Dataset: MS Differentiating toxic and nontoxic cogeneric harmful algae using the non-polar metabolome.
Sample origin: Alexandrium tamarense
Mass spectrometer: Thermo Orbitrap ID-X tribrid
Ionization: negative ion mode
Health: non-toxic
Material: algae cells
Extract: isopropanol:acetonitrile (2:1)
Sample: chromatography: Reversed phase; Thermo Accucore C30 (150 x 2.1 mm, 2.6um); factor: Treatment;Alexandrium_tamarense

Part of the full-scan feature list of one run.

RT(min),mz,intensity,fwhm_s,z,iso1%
2.36,986.622,1.5e5,10,1,59
2.36,259.002,1.4e5,12,-,-
2.36,945.555,1.1e5,9,-,-
2.36,856.543,1.0e5,3,-,-
2.36,349.012,1.0e5,6,-,-
2.37,926.599,2.6e5,3,-,-
2.37,862.424,2.6e5,7,1,67
2.37,712.464,2.2e5,3,-,-
2.37,967.161,2.0e5,3,-,-
2.37,857.497,2.0e5,3,-,-
2.37,854.527,1.6e5,4,-,-
2.37,538.376,1.3e5,5,-,-
2.37,291.008,1.2e5,15,-,-
2.38,863.436,6.2e5,9,-,-
2.38,1002.616,5.5e5,4,1,66
2.38,764.496,4.1e5,3,1,41
2.38,497.349,1.6e5,9,-,-
2.38,469.390,1.5e5,6,-,-
2.38,607.385,1.2e5,3,-,-
2.39,875.483,5.7e5,4,1,55
2.39,733.358,5.1e5,3,1,67
2.39,783.490,4.6e5,3,1,58
2.39,391.252,4.0e5,3,-,-
2.39,895.510,3.7e5,5,1,62
2.39,571.348,3.6e5,3,-,-
2.39,700.446,3.5e5,6,1,45
2.39,899.461,3.4e5,6,1,51
2.39,379.285,2.7e5,3,-,-
2.39,909.526,2.5e5,5,-,-
2.39,901.478,2.1e5,4,-,-
2.39,927.536,2.1e5,5,-,-
2.39,866.509,1.9e5,4,-,-
2.39,495.406,1.9e5,7,-,-
2.39,1053.520,1.8e5,9,-,-
2.39,716.459,1.7e5,4,-,-
2.40,481.300,6.8e5,3,-,-
2.40,783.457,6.0e5,3,1,56
2.40,421.275,5.9e5,3,1,25
2.40,687.393,5.8e5,4,1,46
2.40,779.462,5.6e5,5,1,61
2.40,451.380,5.1e5,3,-,-
2.40,952.497,4.9e5,3,-,-
2.40,781.478,4.5e5,4,-,-
2.40,889.499,4.4e5,6,1,55
2.40,453.395,4.2e5,4,-,-
2.40,173.435,4.2e5,7,-,-
2.40,979.568,4.1e5,6,-,-
2.40,370.296,3.7e5,3,-,-
2.40,851.462,3.7e5,3,1,50
2.40,784.427,3.4e5,4,-,-
2.40,625.362,3.3e5,3,-,-
2.40,509.362,3.2e5,3,-,-
2.40,673.321,2.9e5,3,-,-
2.40,449.328,2.9e5,4,-,-
2.40,423.290,2.9e5,2,-,-
2.40,743.405,2.7e5,4,-,-
2.40,641.440,2.7e5,2,-,-
2.40,431.332,2.7e5,3,-,-
2.40,553.389,2.7e5,3,-,-
2.40,709.384,2.6e5,3,-,-
2.40,465.336,2.6e5,2,-,-
2.40,896.548,2.4e5,10,-,-
2.40,775.477,2.3e5,4,1,52
2.40,455.302,2.2e5,2,-,-
2.40,566.328,2.2e5,2,-,-
2.40,411.348,2.2e5,5,-,-
2.40,766.511,2.0e5,3,-,-
2.40,561.250,1.6e5,3,-,-
2.40,423.294,1.5e5,4,-,-
2.40,437.268,1.4e5,6,-,-
2.40,825.480,1.3e5,6,-,-
2.40,899.494,1.3e5,4,-,-
2.40,447.312,1.2e5,3,-,-
2.40,868.507,1.1e5,4,-,-
2.41,380.280,6.8e5,3,1,22
2.41,325.184,5.8e5,3,-,-
2.41,856.580,5.6e5,4,1,41
2.41,255.233,5.4e5,3,-,-
2.41,831.457,4.6e5,3,1,84
2.41,369.301,4.3e5,3,-,-
2.41,864.439,4.3e5,8,-,-
2.41,951.494,4.3e5,3,-,-
2.41,299.259,4.2e5,3,-,-
2.41,339.199,4.0e5,3,-,-
2.41,863.516,3.9e5,5,1,53
2.41,702.462,3.7e5,4,-,-
2.41,173.436,3.2e5,6,-,-
2.41,723.400,3.1e5,3,-,-
2.41,819.490,3.0e5,3,1,40
2.41,803.426,2.9e5,3,-,-
2.41,883.510,2.9e5,3,-,-
2.41,599.380,2.8e5,7,1,46
2.41,427.201,2.7e5,4,-,-
2.41,835.452,2.6e5,3,-,-
2.41,685.466,2.4e5,2,-,-
2.41,597.413,2.3e5,3,-,-
2.41,703.381,2.2e5,4,-,-
2.41,413.247,1.9e5,3,-,-
2.41,293.176,1.8e5,14,-,-
2.41,783.426,1.7e5,3,-,-
2.41,311.169,1.7e5,3,-,-
2.41,524.360,1.7e5,6,-,-
2.41,717.397,1.6e5,6,-,-
2.41,858.522,1.6e5,3,-,-
2.41,455.411,1.6e5,4,-,-
2.41,499.365,1.6e5,3,-,-
2.41,932.568,1.5e5,4,-,-
2.41,474.310,1.4e5,5,-,-
2.41,885.570,1.3e5,5,-,-
2.41,903.515,1.3e5,4,-,-
2.42,285.244,6.4e5,4,-,-
2.42,869.575,6.2e5,4,1,62
2.42,687.337,5.8e5,3,-,-
2.42,698.467,5.2e5,3,1,54
2.42,861.501,5.0e5,4,1,47
2.42,833.506,4.7e5,7,1,73
2.42,716.478,4.7e5,4,1,42
2.42,430.195,4.5e5,4,1,34
2.42,787.427,4.0e5,4,1,58
2.42,433.333,3.8e5,3,-,-
2.42,879.511,3.6e5,4,1,43
2.42,735.432,3.3e5,2,-,-
2.42,785.426,3.1e5,3,-,-
2.42,786.428,3.1e5,3,-,-
2.42,997.811,3.0e5,2,-,-
2.42,473.307,2.6e5,5,-,-
2.42,781.428,2.5e5,5,-,-
2.42,644.393,2.2e5,2,-,-
2.42,730.466,2.2e5,6,-,-
2.42,831.503,2.0e5,2,-,-
2.42,627.411,2.0e5,3,-,-
2.42,751.431,2.0e5,3,-,-
2.42,929.559,1.9e5,7,-,-
2.42,523.438,1.5e5,3,-,-
2.42,941.489,1.5e5,5,-,-
2.42,701.430,1.5e5,5,-,-
2.42,857.469,1.4e5,4,-,-
2.42,698.407,1.2e5,5,-,-
2.42,1010.583,1.2e5,3,-,-
2.42,483.406,1.0e5,6,-,-
2.42,395.353,1.0e5,3,-,-
2.42,899.585,5.2e5,4,1,48
2.42,595.361,4.9e5,3,-,-
2.42,471.333,3.4e5,6,1,35
2.42,156.981,2.7e5,6,-,-
2.42,623.506,2.5e5,3,-,-
2.42,967.567,2.4e5,6,1,69
2.42,874.518,1.8e5,3,-,-
2.42,393.301,1.6e5,3,-,-
2.42,425.364,1.5e5,4,-,-
2.42,767.441,1.4e5,4,-,-
2.42,895.598,1.3e5,6,-,-
2.42,435.312,1.2e5,3,-,-
2.42,355.019,1.0e5,13,-,-
2.43,908.575,6.7e5,19,1,47
2.43,159.975,6.0e5,7,-,-
2.43,685.435,5.5e5,4,1,49
2.43,812.516,5.5e5,3,1,64
2.43,748.485,4.2e5,3,1,36
2.43,681.401,4.2e5,4,1,46
2.43,542.363,4.1e5,3,-,-
2.43,552.392,3.6e5,3,1,31
2.43,1005.543,3.4e5,7,1,76
2.43,339.254,2.7e5,4,-,-
2.43,685.407,2.5e5,2,-,-
2.43,1008.606,2.5e5,5,1,41
2.43,782.481,2.2e5,5,-,-
2.43,472.297,2.2e5,5,-,-
2.43,575.370,2.1e5,3,-,-
2.43,509.422,2.0e5,8,-,-
2.43,704.414,2.0e5,2,-,-
2.43,755.404,2.0e5,4,1,46
2.43,635.506,2.0e5,2,-,-
2.43,671.391,2.0e5,3,-,-
2.43,724.483,2.0e5,2,-,-
2.43,865.433,1.9e5,8,1,62
2.43,683.355,1.9e5,2,-,-
2.43,325.275,1.9e5,3,-,-
2.43,782.542,1.8e5,2,-,-
2.43,911.546,1.8e5,6,-,-
2.43,1297.623,1.8e5,3,-,-
2.43,609.400,1.7e5,4,-,-
2.43,863.472,1.7e5,3,-,-
2.43,713.402,1.6e5,5,-,-
2.43,801.494,1.5e5,5,-,-
2.43,693.548,1.5e5,3,-,-
2.43,689.402,1.4e5,3,-,-
2.43,927.493,1.4e5,8,-,-
2.43,567.462,1.3e5,5,-,-
2.43,592.344,1.2e5,2,-,-
2.43,455.192,1.1e5,5,-,-
2.43,653.427,1.0e5,9,-,-
2.44,1017.543,6.1e5,4,-,-
2.44,473.293,5.2e5,6,1,26
2.44,867.559,4.5e5,6,1,53
2.44,665.355,4.4e5,6,1,48
2.44,883.590,3.5e5,6,1,79
2.44,681.389,3.2e5,3,-,-
2.44,883.554,2.9e5,4,1,59
2.44,435.279,2.7e5,4,-,-
2.44,869.506,2.3e5,3,-,-
2.44,616.349,1.8e5,2,-,-
2.44,826.533,1.7e5,8,1,72
2.44,1000.637,1.4e5,6,1,51
2.44,871.590,1.4e5,3,-,-
2.44,903.552,1.3e5,2,-,-
2.44,840.548,1.1e5,3,-,-
2.44,673.407,1.1e5,3,-,-
2.44,922.570,1.1e5,2,-,-
2.45,849.501,4.3e5,6,1,50
2.45,618.364,4.2e5,3,1,26
2.45,377.268,3.8e5,3,-,-
2.45,928.556,2.2e5,11,-,-
2.45,756.482,2.2e5,2,1,75
2.45,655.159,2.1e5,3,-,-
2.45,1095.155,2.0e5,2,-,-
2.45,976.557,1.9e5,4,-,-
2.45,882.575,1.8e5,4,-,-
2.45,653.344,1.6e5,3,-,-
2.45,475.358,1.5e5,3,-,-
2.45,617.380,1.5e5,4,-,-
2.45,894.585,1.4e5,11,-,-
2.45,591.365,1.2e5,4,-,-
2.46,862.569,4.4e5,4,1,50
2.46,604.349,3.0e5,3,-,-
2.46,438.267,2.9e5,4,-,-
2.46,947.501,2.0e5,4,1,52
2.46,842.564,2.0e5,7,-,-
2.46,728.458,1.6e5,3,-,-
2.46,576.354,1.4e5,3,-,-
2.46,341.004,1.0e5,11,-,-
2.47,970.627,4.6e5,4,1,78
2.47,910.569,2.4e5,3,-,-
2.47,710.425,2.3e5,4,-,-
2.47,831.491,2.3e5,9,1,54
2.47,709.407,2.1e5,3,-,-
2.47,836.553,1.6e5,9,-,-
2.47,962.621,1.5e5,3,1,48
2.47,872.554,1.4e5,8,1,71
2.47,801.480,1.3e5,3,-,-
2.47,935.502,1.3e5,3,-,-
2.47,192.989,1.1e5,8,-,-
2.47,391.001,1.0e5,9,-,-
2.47,790.511,1.0e5,3,-,-
2.48,878.502,5.8e5,8,-,-
2.48,441.203,3.0e5,3,-,-
2.48,623.142,2.3e5,3,-,-
2.48,1860.093,1.5e5,5,1,90
2.48,259.002,1.0e5,7,-,-
2.49,405.268,4.8e5,3,1,22
2.49,755.470,3.8e5,3,1,50
2.49,683.416,3.1e5,6,1,43
2.49,952.545,2.7e5,4,2,149
2.49,613.395,2.5e5,9,-,-
2.49,903.526,2.2e5,4,1,57
2.49,891.467,1.3e5,9,-,-
2.49,564.354,1.3e5,4,-,-
2.49,602.369,1.3e5,5,-,-
2.49,954.049,1.3e5,3,-,-
2.49,291.008,1.2e5,7,-,-
2.49,711.386,1.2e5,6,-,-
2.49,1135.570,1.2e5,3,1,55
2.49,695.453,1.1e5,4,-,-
2.49,577.031,1.1e5,3,-,-
2.50,930.574,6.2e5,4,1,65
2.50,485.349,4.3e5,4,1,30
2.50,804.527,3.1e5,4,1,42
2.50,913.601,2.8e5,4,1,55
2.50,665.406,2.3e5,5,1,53
2.50,373.010,1.4e5,8,-,-
2.50,929.543,1.2e5,4,2,106
2.50,405.017,1.1e5,8,-,-
2.50,899.517,1.1e5,7,1,74
2.51,657.375,6.6e5,4,1,37
2.51,742.444,4.1e5,3,1,41
2.51,595.421,2.9e5,4,1,44
2.51,548.361,2.7e5,3,1,50
2.51,313.275,2.2e5,4,-,-
2.51,311.259,2.1e5,6,-,-
2.51,513.381,2.1e5,3,-,-
2.51,631.396,2.0e5,3,-,-
2.51,898.573,1.6e5,10,-,-
2.51,858.577,1.2e5,4,-,-
2.51,524.278,1.2e5,3,-,-
2.51,969.574,1.1e5,8,1,69
2.52,403.264,5.0e5,3,1,30
2.52,659.391,4.1e5,8,1,37
2.52,781.420,3.6e5,3,1,43
2.52,744.454,3.3e5,4,1,43
2.52,912.562,2.9e5,6,-,-
2.52,667.421,2.0e5,7,1,46
2.52,789.493,1.4e5,5,-,-
2.52,841.475,1.4e5,8,-,-
2.52,684.394,1.4e5,9,-,-
2.52,1299.639,1.3e5,4,-,-
2.52,806.543,1.2e5,3,-,-
2.52,716.422,1.1e5,4,-,-
2.53,962.637,5.2e5,3,1,62
2.53,995.193,2.3e5,3,-,-
2.53,481.427,2.2e5,5,1,34
2.53,1019.590,2.1e5,5,1,54
2.53,796.501,1.7e5,3,1,67
2.53,731.413,1.3e5,4,-,-
2.53,680.393,1.3e5,3,-,-
2.53,872.574,1.2e5,5,-,-
2.53,883.522,1.1e5,3,-,-
2.53,772.501,4.2e5,3,1,52
2.53,898.606,3.8e5,3,1,67
2.53,815.508,2.5e5,3,-,-
2.53,776.383,2.4e5,3,-,-
2.53,299.099,2.2e5,13,-,-
2.53,518.326,1.4e5,3,-,-
2.53,1109.171,1.3e5,2,-,-
2.53,881.636,1.3e5,3,-,-
2.53,455.014,1.0e5,7,-,-
2.54,951.553,6.8e5,3,1,50
2.54,772.454,6.1e5,4,1,62
2.54,1029.569,4.6e5,3,1,53
2.54,1137.586,3.5e5,4,1,51
2.54,961.582,2.9e5,4,1,73
2.54,488.266,2.7e5,3,-,-
2.54,521.328,1.7e5,4,-,-
2.54,713.402,1.6e5,3,1,38
2.54,471.312,1.6e5,3,-,-
2.54,1207.643,1.2e5,3,-,-
2.54,978.572,1.2e5,3,-,-
2.55,508.365,6.3e5,7,1,29
2.55,874.569,5.3e5,3,1,49
2.55,655.442,5.0e5,3,1,37
2.55,655.396,4.9e5,7,-,-
2.55,917.542,3.5e5,3,1,58
2.55,819.490,2.9e5,7,1,67
2.55,803.495,2.6e5,7,1,52
2.55,871.591,2.4e5,3,1,55
2.55,880.595,2.3e5,3,1,60
2.55,831.481,1.8e5,3,-,-
2.55,371.280,1.2e5,7,-,-
2.55,665.380,1.2e5,7,-,-
2.55,641.107,1.2e5,2,-,-
2.56,961.518,5.8e5,3,1,51
2.56,327.254,2.8e5,3,-,-
2.56,801.501,2.6e5,3,-,-
2.56,684.451,1.8e5,4,1,47
2.56,698.403,1.6e5,3,-,-
2.56,903.657,1.5e5,4,1,57
2.56,801.480,1.4e5,3,-,-
2.56,383.317,1.2e5,3,-,-
2.57,843.490,1.9e5,7,1,48
2.57,629.380,1.6e5,3,-,-
2.57,699.386,1.4e5,5,-,-
2.57,1018.612,1.1e5,6,-,-
2.57,898.554,1.0e5,7,-,-
2.58,758.400,3.8e5,5,-,-
2.58,613.385,2.4e5,5,1,46
2.58,1623.924,2.2e5,3,1,105
2.58,641.427,2.1e5,3,-,-
2.58,981.582,1.7e5,5,1,73
2.58,928.498,1.4e5,4,-,-
2.58,837.457,1.2e5,2,-,-
2.58,685.433,1.1e5,5,-,-
2.59,927.512,5.9e5,4,1,50
2.59,977.600,5.8e5,3,1,70
2.59,685.407,4.7e5,7,-,-
2.59,1856.030,4.4e5,3,1,115
2.59,1087.495,4.3e5,3,1,73
2.59,1685.940,4.2e5,3,1,101
2.59,641.381,3.6e5,4,1,36
2.59,299.259,3.5e5,5,1,27
2.59,653.381,3.4e5,3,1,33
2.59,882.559,3.1e5,5,-,-
2.59,919.547,2.7e5,6,1,48
2.59,967.569,2.0e5,4,-,-
2.59,701.402,2.0e5,2,-,-
2.59,990.507,1.7e5,3,1,78
2.59,828.549,1.7e5,2,-,-
2.59,884.575,1.6e5,4,1,36
2.59,1034.578,1.4e5,8,-,-
2.59,868.507,1.3e5,4,-,-
2.59,1711.956,1.3e5,2,1,110
2.59,1107.575,1.3e5,2,-,-
2.59,869.509,1.3e5,3,-,-
2.59,1092.580,1.3e5,3,-,-
2.59,569.359,1.1e5,2,-,-
2.59,425.306,1.1e5,2,-,-
2.59,982.217,1.1e5,3,-,-
2.60,655.421,4.9e5,3,1,45
2.60,681.458,2.7e5,8,1,50
2.60,897.570,2.6e5,11,-,-
2.60,785.506,2.6e5,4,1,49
2.60,837.549,2.3e5,4,-,-
2.60,890.601,2.1e5,4,1,48
2.60,986.515,1.4e5,3,1,70
2.60,881.509,1.1e5,3,-,-
2.60,848.525,1.1e5,3,-,-
2.60,484.365,1.0e5,3,-,-
2.61,475.328,5.1e5,4,1,29
2.61,423.384,4.3e5,3,1,31
2.61,759.394,4.3e5,4,1,36
2.61,810.517,3.5e5,3,1,70
2.61,831.490,2.7e5,3,1,62
